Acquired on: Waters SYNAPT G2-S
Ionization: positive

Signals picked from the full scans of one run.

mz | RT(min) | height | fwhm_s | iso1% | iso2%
159.065 | 1.57 | 3.4e3 | 15 | - | -
232.064 | 1.57 | 3.2e3 | 12 | - | -
279.093 | 1.57 | 2.8e3 | 94 | - | -
322.039 | 1.57 | 2.7e3 | 12 | - | -
212.103 | 1.57 | 1.7e3 | 12 | - | -
243.074 | 1.57 | 1.7e3 | 28 | - | -
240.086 | 1.57 | 1.5e3 | 20 | - | -
113.964 | 1.57 | 8.5e2 | 48 | - | -
140.070 | 1.65 | 1.9e3 | 25 | - | -
319.981 | 1.65 | 1.9e3 | 12 | - | -
312.129 | 1.71 | 3.8e3 | 36 | - | -
226.069 | 1.71 | 3.5e3 | 25 | - | -
150.091 | 1.71 | 2.9e3 | 49 | - | -
533.238 | 1.71 | 1.0e3 | 20 | - | -
137.988 | 1.71 | 8.5e2 | 36 | - | -
165.066 | 1.79 | 4.2e3 | 24 | - | -
217.105 | 1.79 | 4.1e3 | 24 | - | -
181.049 | 1.79 | 3.1e3 | 37 | - | -
210.076 | 1.79 | 2.8e3 | 41 | - | -
152.032 | 1.79 | 2.2e3 | 29 | - | -
270.095 | 1.79 | 1.7e3 | 12 | - | -
242.046 | 1.79 | 1.3e3 | 17 | - | -
256.117 | 1.85 | 4.2e3 | 25 | - | -
245.098 | 1.85 | 4.1e3 | 24 | - | -
209.093 | 1.85 | 4.0e3 | 21 | - | -
131.050 | 1.85 | 3.9e3 | 62 | - | -
100.076 | 1.85 | 3.8e3 | 21 | - | -
235.080 | 1.85 | 3.1e3 | 13 | - | -
226.119 | 1.85 | 2.9e3 | 17 | - | -
244.062 | 1.85 | 1.7e3 | 45 | - | -
162.022 | 1.85 | 1.5e3 | 32 | - | -
124.076 | 1.85 | 1.4e3 | 32 | - | -
213.123 | 1.93 | 4.7e3 | 21 | - | -
292.102 | 1.93 | 3.8e3 | 21 | - | -
283.073 | 1.93 | 3.6e3 | 29 | - | -
122.025 | 1.93 | 3.1e3 | 46 | - | -
129.055 | 1.93 | 2.8e3 | 32 | - | -
316.149 | 1.93 | 2.7e3 | 17 | - | -
330.165 | 1.93 | 2.3e3 | 17 | - | -
293.111 | 1.93 | 2.1e3 | 24 | - | -
183.067 | 1.93 | 2.0e3 | 34 | - | -
205.047 | 1.93 | 1.9e3 | 24 | - | -
234.076 | 1.93 | 1.8e3 | 49 | - | -
178.087 | 1.93 | 1.7e3 | 34 | - | -
110.071 | 1.99 | 4.7e3 | 21 | - | -
123.044 | 1.99 | 4.6e3 | 29 | - | -
283.128 | 1.99 | 4.6e3 | 21 | - | -
267.133 | 1.99 | 4.4e3 | 21 | - | -
156.077 | 1.99 | 3.9e3 | 29 | - | -
139.039 | 1.99 | 3.9e3 | 38 | - | -
439.083 | 1.99 | 3.7e3 | 24 | - | -
111.044 | 1.99 | 3.3e3 | 21 | - | -
145.063 | 1.99 | 2.8e3 | 29 | - | -
215.088 | 1.99 | 2.8e3 | 29 | - | -
238.107 | 1.99 | 2.7e3 | 21 | - | -
191.070 | 1.99 | 2.7e3 | 33 | - | -
155.070 | 1.99 | 2.4e3 | 21 | - | -
186.020 | 1.99 | 2.3e3 | 16 | - | -
253.069 | 1.99 | 2.2e3 | 25 | - | -
453.099 | 1.99 | 2.2e3 | 29 | - | -
215.139 | 1.99 | 2.0e3 | 29 | - | -
156.102 | 1.99 | 1.6e3 | 24 | - | -
325.139 | 1.99 | 1.5e3 | 41 | - | -
138.091 | 1.99 | 1.1e3 | 21 | - | -
133.102 | 2.05 | 4.5e3 | 45 | - | -
183.113 | 2.05 | 4.5e3 | 17 | - | -
128.070 | 2.05 | 4.2e3 | 21 | - | -
186.056 | 2.05 | 3.5e3 | 24 | - | -
164.071 | 2.05 | 3.4e3 | 24 | - | -
222.097 | 2.05 | 3.2e3 | 34 | - | -
187.108 | 2.05 | 2.5e3 | 37 | - | -
176.071 | 2.05 | 2.4e3 | 24 | - | -
141.056 | 2.05 | 2.0e3 | 24 | - | -
154.086 | 2.05 | 1.9e3 | 37 | - | -
257.099 | 2.05 | 1.7e3 | 24 | - | -
327.140 | 2.13 | 4.7e3 | 17 | - | -
151.075 | 2.13 | 4.2e3 | 25 | - | -
227.138 | 2.13 | 4.1e3 | 21 | - | -
194.081 | 2.13 | 3.8e3 | 21 | - | -
236.092 | 2.13 | 3.5e3 | 29 | - | -
252.085 | 2.13 | 3.4e3 | 29 | - | -
119.049 | 2.13 | 2.5e3 | 49 | - | -
218.082 | 2.13 | 2.0e3 | 16 | - | -
190.086 | 2.13 | 1.8e3 | 29 | - | -
222.076 | 2.13 | 1.6e3 | 29 | - | -
341.083 | 2.13 | 1.6e3 | 29 | - | -
298.139 | 2.13 | 1.4e3 | 37 | - | -
197.092 | 2.19 | 3.8e3 | 42 | - | -
290.195 | 2.19 | 3.1e3 | 41 | - | -
121.065 | 2.19 | 2.4e3 | 46 | - | -
205.122 | 2.19 | 2.2e3 | 29 | - | -
181.085 | 2.19 | 2.1e3 | 45 | - | -
274.111 | 2.19 | 1.6e3 | 25 | - | -
255.103 | 2.27 | 4.4e3 | 41 | - | -
379.099 | 2.27 | 4.2e3 | 24 | - | -
359.131 | 2.27 | 3.3e3 | 33 | - | -
205.084 | 2.27 | 3.2e3 | 37 | - | -
151.112 | 2.27 | 1.6e3 | 50 | - | -
169.085 | 2.27 | 1.5e3 | 20 | - | -
313.125 | 2.27 | 1.5e3 | 46 | - | -
207.064 | 2.33 | 3.2e3 | 34 | - | -
441.137 | 2.33 | 1.5e3 | 42 | - | -
397.148 | 2.41 | 4.4e3 | 17 | - | -
128.062 | 2.41 | 4.3e3 | 20 | - | -
311.146 | 2.41 | 3.3e3 | 41 | - | -
467.187 | 2.41 | 3.1e3 | 29 | - | -
301.116 | 2.41 | 2.9e3 | 54 | - | -
215.105 | 2.41 | 2.3e3 | 16 | - | -
353.156 | 2.41 | 2.0e3 | 32 | - | -
159.080 | 2.41 | 8.3e2 | 37 | - | -
385.109 | 2.47 | 4.7e3 | 20 | - | -
145.028 | 2.47 | 4.4e3 | 29 | - | -
167.106 | 2.47 | 3.8e3 | 49 | - | -
137.096 | 2.47 | 3.6e3 | 20 | - | -
209.080 | 2.47 | 3.5e3 | 41 | - | -
328.116 | 2.47 | 3.1e3 | 32 | - | -
371.131 | 2.47 | 3.0e3 | 42 | - | -
332.075 | 2.47 | 2.9e3 | 24 | - | -
247.131 | 2.47 | 2.7e3 | 20 | - | -
139.075 | 2.47 | 2.4e3 | 29 | - | -
443.188 | 2.47 | 2.2e3 | 53 | - | -
322.131 | 2.47 | 2.1e3 | 16 | - | -
199.096 | 2.47 | 2.0e3 | 37 | - | -
351.141 | 2.47 | 1.8e3 | 37 | - | -
325.161 | 2.47 | 1.4e3 | 61 | - | -
233.153 | 2.47 | 1.0e3 | 89 | - | -
161.096 | 2.53 | 4.8e3 | 37 | - | -
309.131 | 2.53 | 4.7e3 | 34 | - | -
318.227 | 2.53 | 4.5e3 | 16 | - | -
163.075 | 2.53 | 3.9e3 | 20 | - | -
453.135 | 2.53 | 3.8e3 | 29 | - | -
469.203 | 2.53 | 2.5e3 | 42 | - | -
259.100 | 2.53 | 2.1e3 | 25 | - | -
253.105 | 2.53 | 2.1e3 | 16 | - | -
343.137 | 2.53 | 2.0e3 | 25 | - | -
121.101 | 2.53 | 1.9e3 | 69 | - | -
441.172 | 2.53 | 1.8e3 | 49 | - | -
209.153 | 2.53 | 1.7e3 | 32 | - | -
182.058 | 2.53 | 1.0e3 | 94 | - | -
215.016 | 2.53 | 7.0e2 | 37 | - | -
249.110 | 2.61 | 4.7e3 | 17 | - | -
263.089 | 2.61 | 3.8e3 | 32 | - | -
379.171 | 2.61 | 2.4e3 | 20 | - | -
355.172 | 2.61 | 2.1e3 | 37 | - | -
193.085 | 2.61 | 1.9e3 | 70 | - | -
295.115 | 2.61 | 1.7e3 | 45 | - | -
331.135 | 2.61 | 1.5e3 | 29 | - | -
237.109 | 2.61 | 1.2e3 | 25 | - | -
417.173 | 2.61 | 1.1e3 | 49 | - | -
109.101 | 2.61 | 1.1e3 | 66 | - | -
597.178 | 2.67 | 4.2e3 | 12 | - | -
193.121 | 2.67 | 4.0e3 | 17 | - | -
393.117 | 2.67 | 3.7e3 | 17 | - | -
107.086 | 2.67 | 3.0e3 | 57 | - | -
199.147 | 2.67 | 2.2e3 | 17 | - | -
429.170 | 2.67 | 2.0e3 | 61 | - | -
177.091 | 2.67 | 1.6e3 | 37 | - | -
471.182 | 2.67 | 1.3e3 | 44 | - | -
453.172 | 2.67 | 1.1e3 | 77 | - | -
291.120 | 2.67 | 1.1e3 | 29 | - | -
211.095 | 2.75 | 2.9e3 | 24 | - | -
195.100 | 2.75 | 2.5e3 | 25 | - | -
290.141 | 2.75 | 2.0e3 | 29 | - | -
302.101 | 2.75 | 1.5e3 | 29 | - | -
217.158 | 2.81 | 4.5e3 | 17 | - | -
207.138 | 2.81 | 3.7e3 | 37 | - | -
189.128 | 2.81 | 2.0e3 | 46 | - | -
201.163 | 2.81 | 1.9e3 | 32 | - | -
209.129 | 2.81 | 1.5e3 | 29 | - | -
181.123 | 2.81 | 1.0e3 | 41 | - | -
346.131 | 2.81 | 9.8e2 | 41 | - | -
230.079 | 2.89 | 4.0e3 | 29 | - | -
583.198 | 2.89 | 3.6e3 | 29 | - | -
317.118 | 2.89 | 2.5e3 | 32 | - | -
304.155 | 2.95 | 4.5e3 | 29 | - | -
285.115 | 2.95 | 3.3e3 | 25 | - | -
445.167 | 2.95 | 2.7e3 | 20 | - | -
297.131 | 2.95 | 2.1e3 | 61 | - | -
251.089 | 2.95 | 1.8e3 | 41 | - | -
268.125 | 2.95 | 1.1e3 | 37 | - | -
120.081 | 3.01 | 3.6e3 | 36 | - | -
265.118 | 3.01 | 3.6e3 | 20 | - | -
163.075 | 3.01 | 3.4e3 | 24 | - | -
235.095 | 3.01 | 3.3e3 | 33 | - | -
194.118 | 3.01 | 2.8e3 | 32 | - | -
238.107 | 3.01 | 2.0e3 | 29 | - | -
372.237 | 3.09 | 4.6e3 | 29 | - | -
227.126 | 3.09 | 4.6e3 | 49 | - | -
135.081 | 3.09 | 3.2e3 | 49 | - | -
323.146 | 3.09 | 2.8e3 | 29 | - | -
209.079 | 3.09 | 2.5e3 | 20 | - | -
253.141 | 3.09 | 1.7e3 | 98 | - | -
419.131 | 3.09 | 1.7e3 | 17 | - | -
294.169 | 3.09 | 1.6e3 | 17 | - | -
339.177 | 3.09 | 1.4e3 | 28 | - | -
211.061 | 3.09 | 1.2e3 | 28 | - | -
383.166 | 3.09 | 1.1e3 | 45 | - | -
428.160 | 3.09 | 1.1e3 | 49 | - | -
314.197 | 3.09 | 8.8e2 | 32 | - | -
307.151 | 3.09 | 8.6e2 | 36 | - | -
229.120 | 3.15 | 4.5e3 | 37 | - | -
211.131 | 3.15 | 3.3e3 | 28 | - | -
388.232 | 3.15 | 3.0e3 | 32 | - | -
235.133 | 3.15 | 2.8e3 | 24 | - | -
411.163 | 3.15 | 1.6e3 | 17 | - | -
217.122 | 3.15 | 1.4e3 | 45 | - | -
237.148 | 3.15 | 1.0e3 | 89 | - | -
275.163 | 3.15 | 8.5e2 | 28 | - | -
173.079 | 3.15 | 8.1e2 | 60 | - | -
219.175 | 3.15 | 7.8e2 | 79 | - | -
112.956 | 3.15 | 7.1e2 | 64 | - | -
252.128 | 3.15 | 6.7e2 | 61 | - | -
128.062 | 3.23 | 4.6e3 | 17 | - | -
265.143 | 3.23 | 3.6e3 | 12 | - | -
221.117 | 3.23 | 2.4e3 | 29 | - | -
163.112 | 3.23 | 2.3e3 | 66 | - | -
140.068 | 3.23 | 1.6e3 | 65 | - | -
302.141 | 3.23 | 1.0e3 | 45 | - | -
370.131 | 3.23 | 9.4e2 | 37 | - | -
465.167 | 3.23 | 7.5e2 | 29 | - | -
427.156 | 3.29 | 4.7e3 | 49 | - | -
449.177 | 3.29 | 4.4e3 | 13 | - | -
153.055 | 3.29 | 4.1e3 | 24 | - | -
123.081 | 3.29 | 2.8e3 | 37 | - | -
337.162 | 3.29 | 2.4e3 | 25 | - | -
179.070 | 3.29 | 2.2e3 | 20 | - | -
151.039 | 3.29 | 1.9e3 | 28 | - | -
305.113 | 3.29 | 1.8e3 | 29 | - | -
243.121 | 3.29 | 1.7e3 | 24 | - | -
159.082 | 3.29 | 1.2e3 | 20 | - | -
203.144 | 3.29 | 7.5e2 | 37 | - | -
236.939 | 3.29 | 5.4e2 | 61 | - | -
142.967 | 3.29 | 5.1e2 | 28 | - | -
130.065 | 3.37 | 4.3e3 | 24 | - | -
453.208 | 3.37 | 3.4e3 | 45 | - | -
149.060 | 3.37 | 3.3e3 | 15 | - | -
279.121 | 3.37 | 3.3e3 | 24 | - | -
374.252 | 3.37 | 3.2e3 | 32 | - | -
269.090 | 3.37 | 2.8e3 | 20 | - | -
253.105 | 3.37 | 2.6e3 | 20 | - | -
273.167 | 3.37 | 1.6e3 | 20 | - | -
158.962 | 3.37 | 6.0e2 | 28 | - | -
335.147 | 3.42 | 4.5e3 | 20 | - | -
287.146 | 3.42 | 4.3e3 | 17 | - | -
379.138 | 3.42 | 3.3e3 | 28 | - | -
361.126 | 3.42 | 2.9e3 | 25 | - | -
397.147 | 3.42 | 2.8e3 | 20 | - | -
297.167 | 3.42 | 1.9e3 | 33 | - | -
293.172 | 3.42 | 1.7e3 | 40 | - | -
232.101 | 3.42 | 1.6e3 | 20 | - | -
231.099 | 3.42 | 1.6e3 | 20 | - | -
229.141 | 3.42 | 1.5e3 | 24 | - | -
221.154 | 3.42 | 1.4e3 | 32 | - | -
453.113 | 3.42 | 1.2e3 | 32 | - | -
190.933 | 3.42 | 1.1e3 | 72 | - | -
141.959 | 3.42 | 9.0e2 | 89 | - | -
401.117 | 3.48 | 3.8e3 | 20 | - | -
203.070 | 3.48 | 2.6e3 | 15 | - | -
247.094 | 3.48 | 2.6e3 | 32 | - | -
409.146 | 3.48 | 2.2e3 | 57 | - | -
175.148 | 3.48 | 1.9e3 | 15 | - | -
291.121 | 3.48 | 1.6e3 | 17 | - | -
255.157 | 3.48 | 8.5e2 | 49 | - | -
416.076 | 3.48 | 7.5e2 | 32 | - | -
136.931 | 3.48 | 7.3e2 | 49 | - | -
135.080 | 3.56 | 4.6e3 | 17 | - | -
295.188 | 3.56 | 3.2e3 | 17 | - | -
125.096 | 3.56 | 2.5e3 | 25 | - | -
253.180 | 3.56 | 2.1e3 | 40 | - | -
288.125 | 3.56 | 1.9e3 | 15 | - | -
405.172 | 3.56 | 1.3e3 | 17 | - | -
427.228 | 3.56 | 8.5e2 | 28 | - | -
229.082 | 3.56 | 7.5e2 | 32 | - | -
283.113 | 3.56 | 6.9e2 | 33 | - | -
100.957 | 3.56 | 5.8e2 | 44 | - | -
447.197 | 3.62 | 2.3e3 | 28 | - | -
195.912 | 3.62 | 2.0e3 | 86 | - | -
309.166 | 3.62 | 1.8e3 | 69 | - | -
126.971 | 3.62 | 8.5e2 | 81 | - | -
115.965 | 3.62 | 7.4e2 | 72 | - | -
509.161 | 3.70 | 2.6e3 | 21 | - | -
409.182 | 3.70 | 2.3e3 | 32 | - | -
411.235 | 3.70 | 5.3e2 | 49 | - | -
261.079 | 3.76 | 3.3e3 | 17 | - | -
191.143 | 3.76 | 2.8e3 | 42 | - | -
471.218 | 3.76 | 2.8e3 | 20 | - | -
397.146 | 3.76 | 2.7e3 | 17 | - | -
419.100 | 3.76 | 2.4e3 | 20 | - | -
287.128 | 3.76 | 1.8e3 | 12 | - | -
459.100 | 3.76 | 1.7e3 | 34 | - | -
273.151 | 3.76 | 1.5e3 | 37 | - | -
507.239 | 3.76 | 1.4e3 | 15 | - | -
376.022 | 3.76 | 1.4e3 | 24 | - | -
214.987 | 3.76 | 4.8e2 | 29 | - | -
301.143 | 3.84 | 4.7e3 | 20 | - | -
197.132 | 3.84 | 4.5e3 | 15 | - | -
159.080 | 3.84 | 3.7e3 | 12 | - | -
172.976 | 3.84 | 3.5e3 | 46 | - | -
215.106 | 3.84 | 3.4e3 | 33 | - | -
341.136 | 3.84 | 3.2e3 | 20 | - | -
270.124 | 3.84 | 2.2e3 | 33 | - | -
319.061 | 3.84 | 2.1e3 | 15 | - | -
349.095 | 3.84 | 2.1e3 | 15 | - | -
241.122 | 3.84 | 2.0e3 | 37 | - | -
303.090 | 3.84 | 1.9e3 | 54 | - | -
195.081 | 3.84 | 1.8e3 | 29 | - | -
321.167 | 3.84 | 1.7e3 | 29 | - | -
126.948 | 3.84 | 1.4e3 | 20 | - | -
319.115 | 3.90 | 4.3e3 | 21 | - | -
211.131 | 3.90 | 4.3e3 | 20 | - | -
165.055 | 3.90 | 3.4e3 | 12 | - | -
263.089 | 3.90 | 3.3e3 | 24 | - | -
223.096 | 3.90 | 3.2e3 | 25 | - | -
421.113 | 3.90 | 2.4e3 | 20 | - | -
443.153 | 3.90 | 2.2e3 | 37 | - | -
401.140 | 3.90 | 2.0e3 | 29 | - | -
497.125 | 3.90 | 2.0e3 | 20 | - | -
355.172 | 3.90 | 1.5e3 | 29 | - | -
405.115 | 3.90 | 1.4e3 | 25 | - | -
147.043 | 3.90 | 9.4e2 | 52 | - | -
196.975 | 3.90 | 5.7e2 | 49 | - | -
217.086 | 3.96 | 3.6e3 | 24 | - | -
277.141 | 3.96 | 1.2e3 | 115 | - | -
301.075 | 3.96 | 8.9e2 | 69 | - | -
247.133 | 4.04 | 3.3e3 | 17 | - | -
209.132 | 4.04 | 2.6e3 | 25 | - | -
243.069 | 4.04 | 2.5e3 | 25 | - | -
512.108 | 4.04 | 1.8e3 | 29 | - | -
277.052 | 4.04 | 1.7e3 | 25 | - | -
167.974 | 4.04 | 1.0e3 | 37 | - | -
163.055 | 4.04 | 7.5e2 | 34 | - | -
167.086 | 4.10 | 3.9e3 | 29 | - | -
307.084 | 4.10 | 3.6e3 | 25 | - | -
121.065 | 4.10 | 2.9e3 | 17 | - | -
201.049 | 4.10 | 2.7e3 | 25 | - | -
151.076 | 4.10 | 2.6e3 | 29 | - | -
204.087 | 4.10 | 2.4e3 | 22 | - | -
156.091 | 4.10 | 2.3e3 | 24 | - | -
303.054 | 4.10 | 2.1e3 | 22 | - | -
113.023 | 4.10 | 1.9e3 | 51 | - | -
217.102 | 4.10 | 1.9e3 | 25 | - | -
197.096 | 4.10 | 1.8e3 | 25 | - | -
173.133 | 4.10 | 1.7e3 | 25 | - | -
217.122 | 4.10 | 1.5e3 | 54 | - | -
174.013 | 4.10 | 1.4e3 | 17 | - | -
185.133 | 4.10 | 1.1e3 | 79 | - | -
318.053 | 4.10 | 8.6e2 | 22 | - | -
416.122 | 4.18 | 4.5e3 | 17 | - | -
423.124 | 4.18 | 4.3e3 | 25 | - | -
328.106 | 4.18 | 3.4e3 | 29 | - | -
471.182 | 4.18 | 2.5e3 | 29 | - | -
257.117 | 4.24 | 4.5e3 | 33 | - | -
159.038 | 4.24 | 4.3e3 | 16 | - | -
455.189 | 4.24 | 4.0e3 | 22 | - | -
433.080 | 4.24 | 3.8e3 | 25 | - | -
295.096 | 4.24 | 3.7e3 | 12 | - | -
358.049 | 4.24 | 3.2e3 | 16 | - | -
229.053 | 4.24 | 2.6e3 | 12 | - | -
203.046 | 4.24 | 2.6e3 | 24 | - | -
523.251 | 4.24 | 1.4e3 | 32 | - | -
356.034 | 4.24 | 1.1e3 | 16 | - | -
471.059 | 4.24 | 9.2e2 | 58 | - | -
508.072 | 4.24 | 7.5e2 | 25 | - | -
469.063 | 4.32 | 2.9e3 | 29 | - | -
430.033 | 4.32 | 2.4e3 | 16 | - | -
439.140 | 4.32 | 1.6e3 | 25 | - | -
473.197 | 4.38 | 3.5e3 | 24 | - | -
473.079 | 4.38 | 1.1e3 | 25 | - | -
318.227 | 4.44 | 2.2e3 | 25 | - | -
455.182 | 4.44 | 2.1e3 | 20 | - | -
411.235 | 4.44 | 5.5e2 | 29 | - | -
257.117 | 4.52 | 4.1e3 | 20 | - | -
177.091 | 4.52 | 3.8e3 | 13 | - | -
435.157 | 4.52 | 3.7e3 | 29 | - | -
249.148 | 4.52 | 3.4e3 | 17 | - | -
135.080 | 4.52 | 3.4e3 | 24 | - | -
183.117 | 4.52 | 3.3e3 | 20 | - | -
163.112 | 4.52 | 3.2e3 | 17 | - | -
123.080 | 4.52 | 2.9e3 | 34 | - | -
141.070 | 4.52 | 2.8e3 | 20 | - | -
133.101 | 4.52 | 2.7e3 | 32 | - | -
781.283 | 4.52 | 2.6e3 | 34 | - | -
147.117 | 4.52 | 2.6e3 | 20 | - | -
201.127 | 4.52 | 2.5e3 | 29 | - | -
187.112 | 4.52 | 2.2e3 | 17 | - | -
121.101 | 4.52 | 2.1e3 | 20 | - | -
165.127 | 4.52 | 1.7e3 | 29 | - | -
189.127 | 4.52 | 1.6e3 | 34 | - | -
109.102 | 4.52 | 1.3e3 | 29 | - | -
399.130 | 4.52 | 1.3e3 | 22 | - | -
207.138 | 4.52 | 1.2e3 | 29 | - | -
151.112 | 4.52 | 1.0e3 | 29 | - | -
291.031 | 4.58 | 3.9e3 | 29 | - | -
687.193 | 4.58 | 3.0e3 | 24 | - | -
837.262 | 4.58 | 2.6e3 | 17 | 35 | -
202.044 | 4.58 | 1.9e3 | 20 | - | -
103.054 | 4.58 | 1.9e3 | 20 | - | -
309.131 | 4.58 | 1.2e3 | 29 | - | -
231.070 | 4.58 | 9.8e2 | 20 | - | -
445.143 | 4.66 | 3.9e3 | 25 | - | -
